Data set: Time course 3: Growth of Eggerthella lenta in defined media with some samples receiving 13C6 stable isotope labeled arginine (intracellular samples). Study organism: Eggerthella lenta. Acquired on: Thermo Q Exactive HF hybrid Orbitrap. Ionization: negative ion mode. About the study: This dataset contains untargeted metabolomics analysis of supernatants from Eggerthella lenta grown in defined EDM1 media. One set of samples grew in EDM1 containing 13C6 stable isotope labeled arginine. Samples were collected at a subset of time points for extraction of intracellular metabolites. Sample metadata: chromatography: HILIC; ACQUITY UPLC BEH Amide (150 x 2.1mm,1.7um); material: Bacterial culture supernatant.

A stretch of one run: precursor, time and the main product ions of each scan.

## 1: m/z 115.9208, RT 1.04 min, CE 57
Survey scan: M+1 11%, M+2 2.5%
m/z 99.9259;100.0 115.9207;15.0 73.9323;4.4

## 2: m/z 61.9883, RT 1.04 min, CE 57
m/z 61.9883;100.0

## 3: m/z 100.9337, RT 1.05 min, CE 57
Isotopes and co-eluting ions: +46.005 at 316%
m/z 100.9334;100.0 84.9509;65.8 98.9266;46.6

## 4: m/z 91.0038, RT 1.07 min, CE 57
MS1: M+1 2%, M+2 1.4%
m/z 81.0343;100.0 57.0565;93.3 62.4673;92.9 50.8271;90.2 82.9468;87.4 59.7867;84.6

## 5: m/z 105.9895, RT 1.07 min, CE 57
m/z 59.9965;100.0 105.9895;13.8

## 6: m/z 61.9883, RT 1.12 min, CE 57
m/z 61.9883;100.0

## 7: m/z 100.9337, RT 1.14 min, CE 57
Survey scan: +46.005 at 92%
m/z 100.9333;100.0 93.9024;50.0

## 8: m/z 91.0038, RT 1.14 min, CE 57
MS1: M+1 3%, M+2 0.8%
m/z 52.3136;100.0 56.2282;96.9 72.4180;94.6 57.4037;93.1 62.9575;85.8

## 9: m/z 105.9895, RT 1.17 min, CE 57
m/z 59.9964;100.0 105.9893;9.4

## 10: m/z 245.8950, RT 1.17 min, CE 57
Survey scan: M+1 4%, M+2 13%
m/z 61.9883;100.0 245.8955;32.9 199.9020;16.2

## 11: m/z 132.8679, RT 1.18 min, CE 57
m/z 132.8679;100.0 79.9164;1.0 74.0648;0.9

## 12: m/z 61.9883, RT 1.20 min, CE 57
m/z 61.9883;100.0

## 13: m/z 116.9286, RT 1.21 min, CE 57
m/z 116.9286;100.0 99.9259;72.9 73.0295;9.7 100.9259;3.0

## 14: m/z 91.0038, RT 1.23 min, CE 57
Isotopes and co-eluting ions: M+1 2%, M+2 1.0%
m/z 68.4069;100.0 68.4255;97.9

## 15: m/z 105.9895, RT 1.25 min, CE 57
m/z 59.9964;100.0 105.9893;11.9

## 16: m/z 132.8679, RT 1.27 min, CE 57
m/z 132.8679;100.0 132.8373;1.7 132.8926;1.3

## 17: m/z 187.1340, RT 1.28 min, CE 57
m/z 159.8788;100.0 99.9259;81.5 141.8681;61.1 115.9208;42.2 61.9883;37.8 116.9285;18.7 175.9418;5.0 59.0138;4.4 143.8986;4.3 144.9235;4.2 187.1338;3.8

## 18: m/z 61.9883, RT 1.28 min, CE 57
m/z 61.9883;100.0

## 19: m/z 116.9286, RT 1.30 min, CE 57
m/z 116.9286;100.0 99.9259;65.5 73.0295;14.6 100.9260;3.0

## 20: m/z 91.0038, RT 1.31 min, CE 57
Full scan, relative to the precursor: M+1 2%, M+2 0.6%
m/z 65.9979;100.0

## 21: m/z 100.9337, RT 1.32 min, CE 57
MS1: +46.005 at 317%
m/z 84.9514;100.0

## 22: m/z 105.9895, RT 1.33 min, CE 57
m/z 59.9965;100.0 105.9896;11.3

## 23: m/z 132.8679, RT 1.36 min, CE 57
m/z 132.8679;100.0 109.9761;1.1 64.9003;1.1

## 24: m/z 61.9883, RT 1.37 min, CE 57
m/z 61.9883;100.0

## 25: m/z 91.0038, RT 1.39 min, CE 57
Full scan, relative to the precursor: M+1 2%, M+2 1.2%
m/z 75.0990;100.0 86.4962;88.4 62.1499;77.7 50.5535;76.0 56.3367;74.2

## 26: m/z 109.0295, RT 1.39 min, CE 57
m/z 109.0296;100.0 71.3240;6.2

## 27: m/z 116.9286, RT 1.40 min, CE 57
m/z 116.9286;100.0 99.9258;72.9 73.0295;26.7 100.9264;3.2

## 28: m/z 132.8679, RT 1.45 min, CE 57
m/z 132.8679;100.0 114.1100;0.8

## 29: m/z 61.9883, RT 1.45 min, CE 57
m/z 61.9883;100.0

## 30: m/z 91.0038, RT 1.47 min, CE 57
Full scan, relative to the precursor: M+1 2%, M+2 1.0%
m/z 53.1998;100.0

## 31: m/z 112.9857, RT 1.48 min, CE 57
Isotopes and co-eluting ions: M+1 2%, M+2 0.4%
m/z 68.9958;100.0 112.9856;3.9

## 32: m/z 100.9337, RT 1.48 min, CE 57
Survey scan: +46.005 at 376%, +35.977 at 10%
m/z 84.9510;100.0 100.9328;73.3 62.9200;43.0

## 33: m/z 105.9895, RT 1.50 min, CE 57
m/z 59.9964;100.0 105.9893;11.7

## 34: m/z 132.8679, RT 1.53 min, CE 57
m/z 132.8679;100.0 60.0012;0.7

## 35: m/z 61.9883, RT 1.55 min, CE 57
m/z 61.9883;100.0

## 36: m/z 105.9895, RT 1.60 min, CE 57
m/z 59.9964;100.0 105.9892;9.8

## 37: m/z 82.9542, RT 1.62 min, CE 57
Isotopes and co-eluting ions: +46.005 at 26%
m/z 82.9542;100.0 66.9592;11.7

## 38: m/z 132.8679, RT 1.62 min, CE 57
m/z 132.8679;100.0 86.0694;2.0 85.0658;1.1 120.1048;0.9

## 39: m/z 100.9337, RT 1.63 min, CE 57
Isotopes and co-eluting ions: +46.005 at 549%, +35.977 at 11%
m/z 84.9512;100.0

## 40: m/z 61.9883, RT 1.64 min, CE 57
m/z 61.9883;100.0

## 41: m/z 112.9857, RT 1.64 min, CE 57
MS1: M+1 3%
m/z 68.9958;100.0 112.9852;3.2

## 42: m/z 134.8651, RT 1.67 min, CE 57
m/z 134.8654;100.0 86.0627;0.9 79.9013;0.8

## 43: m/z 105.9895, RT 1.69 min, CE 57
m/z 59.9964;100.0 105.9896;12.0

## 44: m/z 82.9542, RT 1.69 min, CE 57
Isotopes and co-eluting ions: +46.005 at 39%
m/z 82.9542;100.0 66.9592;11.8

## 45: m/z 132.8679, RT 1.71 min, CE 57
m/z 132.8679;100.0 86.0695;5.1 85.0660;3.3 103.0595;1.0 70.8843;1.0 71.0145;1.0 52.9602;0.9

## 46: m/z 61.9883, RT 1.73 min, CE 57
m/z 61.9883;100.0

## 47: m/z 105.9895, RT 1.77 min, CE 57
m/z 59.9964;100.0 105.9892;13.2

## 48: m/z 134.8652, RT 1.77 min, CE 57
m/z 134.8654;100.0 108.8907;1.0

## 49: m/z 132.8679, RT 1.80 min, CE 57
m/z 132.8679;100.0 86.0694;2.9 85.0655;2.0

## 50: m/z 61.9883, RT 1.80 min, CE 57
m/z 61.9883;100.0

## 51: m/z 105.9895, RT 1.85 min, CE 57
m/z 59.9964;100.0 105.9894;12.7

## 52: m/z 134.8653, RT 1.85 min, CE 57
m/z 134.8654;100.0 94.9034;0.9

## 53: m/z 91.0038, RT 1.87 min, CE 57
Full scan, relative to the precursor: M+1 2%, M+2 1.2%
m/z 52.9160;100.0

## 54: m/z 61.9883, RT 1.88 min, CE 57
m/z 61.9883;100.0

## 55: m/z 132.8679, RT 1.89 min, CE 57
m/z 132.8679;100.0 118.4203;1.4 83.8711;1.1 110.1083;1.1

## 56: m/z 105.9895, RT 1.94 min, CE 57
m/z 59.9964;100.0 105.9894;13.8

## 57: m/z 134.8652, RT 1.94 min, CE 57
m/z 134.8654;100.0 92.0249;1.3 59.0901;1.1

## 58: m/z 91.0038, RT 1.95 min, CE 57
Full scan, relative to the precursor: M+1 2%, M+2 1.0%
m/z 73.4253;100.0 59.2263;85.4

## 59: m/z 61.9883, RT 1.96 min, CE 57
m/z 61.9883;100.0

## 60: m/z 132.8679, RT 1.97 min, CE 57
m/z 132.8679;100.0 100.9897;1.2 76.0666;1.1

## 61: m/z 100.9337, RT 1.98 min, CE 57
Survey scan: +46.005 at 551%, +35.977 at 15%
m/z 73.9118;100.0

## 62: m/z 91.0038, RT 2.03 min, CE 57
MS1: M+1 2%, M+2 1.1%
m/z 63.9847;100.0

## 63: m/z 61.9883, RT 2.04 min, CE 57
m/z 61.9883;100.0

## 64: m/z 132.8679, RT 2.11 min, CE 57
m/z 132.8679;100.0 118.4258;1.6 62.1392;1.2 71.5288;1.2 74.9963;1.2

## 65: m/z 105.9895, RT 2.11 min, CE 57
m/z 59.9964;100.0 105.9892;9.9

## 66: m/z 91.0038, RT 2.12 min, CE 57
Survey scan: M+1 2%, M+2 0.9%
m/z 69.4699;100.0 59.9975;90.7 78.8958;88.3 75.8656;87.4 77.7544;87.1 73.9851;85.5

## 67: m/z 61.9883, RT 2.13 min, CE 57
m/z 61.9883;100.0

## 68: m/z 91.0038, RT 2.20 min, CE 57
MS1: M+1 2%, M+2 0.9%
m/z 53.6336;100.0 52.3383;90.9

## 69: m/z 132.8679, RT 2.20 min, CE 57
m/z 132.8679;100.0 119.5871;1.3 95.8709;1.2 118.6254;1.2 125.1893;1.2

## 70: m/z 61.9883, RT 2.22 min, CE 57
m/z 61.9883;100.0

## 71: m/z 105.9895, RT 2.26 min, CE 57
m/z 59.9964;100.0 105.9897;15.3 76.1205;3.2

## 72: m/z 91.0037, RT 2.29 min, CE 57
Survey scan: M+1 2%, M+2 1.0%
m/z 59.2210;100.0 84.8101;96.1 79.1400;92.4 71.0565;86.0 72.3809;85.3

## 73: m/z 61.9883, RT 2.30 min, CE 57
m/z 61.9883;100.0

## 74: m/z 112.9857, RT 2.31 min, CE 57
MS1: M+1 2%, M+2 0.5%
m/z 68.9958;100.0 112.9854;3.3

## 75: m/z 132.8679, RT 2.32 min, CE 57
m/z 132.8679;100.0 57.3863;1.3 54.7587;1.3 50.9324;1.2 123.7533;1.2

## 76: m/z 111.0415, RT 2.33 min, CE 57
m/z 75.3081;100.0 57.6585;81.5 72.9588;80.9

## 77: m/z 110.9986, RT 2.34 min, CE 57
m/z 68.0143;100.0 94.6366;84.4 100.5153;83.9 83.3727;76.8 63.0908;73.5

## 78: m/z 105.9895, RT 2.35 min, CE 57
m/z 59.9964;100.0 105.9893;10.9

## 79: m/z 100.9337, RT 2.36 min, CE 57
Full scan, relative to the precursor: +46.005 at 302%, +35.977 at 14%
m/z 99.9259;100.0 100.9610;14.1 100.9461;12.5 100.9262;4.1 100.9045;2.5

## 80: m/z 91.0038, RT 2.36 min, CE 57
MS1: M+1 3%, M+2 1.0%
m/z 79.9475;100.0 81.9127;89.9 50.1790;85.9 59.5685;81.0

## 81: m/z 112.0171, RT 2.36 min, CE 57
m/z 68.9958;100.0

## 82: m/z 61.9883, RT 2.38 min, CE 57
m/z 61.9883;100.0

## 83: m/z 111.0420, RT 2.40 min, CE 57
m/z 111.0428;100.0 59.3636;52.5 52.1203;49.0

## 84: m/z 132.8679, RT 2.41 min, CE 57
m/z 132.8680;100.0 52.0405;1.2 112.0775;1.1

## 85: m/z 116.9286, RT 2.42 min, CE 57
m/z 116.9286;100.0 99.9259;64.6 73.0295;38.8 99.0090;3.0 100.9262;2.1

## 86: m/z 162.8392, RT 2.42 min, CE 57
m/z 162.8392;100.0 61.9884;13.4 118.9922;2.6 50.9692;1.8 66.0788;1.7

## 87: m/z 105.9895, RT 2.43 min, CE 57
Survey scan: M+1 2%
m/z 59.9964;100.0 105.9894;13.0

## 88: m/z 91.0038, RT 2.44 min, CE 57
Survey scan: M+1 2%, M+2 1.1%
m/z 75.7968;100.0 75.4353;88.1 78.9962;86.8 86.3184;81.3

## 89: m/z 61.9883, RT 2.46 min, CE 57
m/z 61.9883;100.0

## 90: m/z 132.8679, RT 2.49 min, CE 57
m/z 132.8679;100.0 53.7076;1.4 118.4302;1.3 52.2569;1.3 56.2083;1.2 61.5025;1.2

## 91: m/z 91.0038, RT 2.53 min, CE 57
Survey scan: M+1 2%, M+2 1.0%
m/z 52.1370;100.0 56.3107;79.8 89.3460;74.7
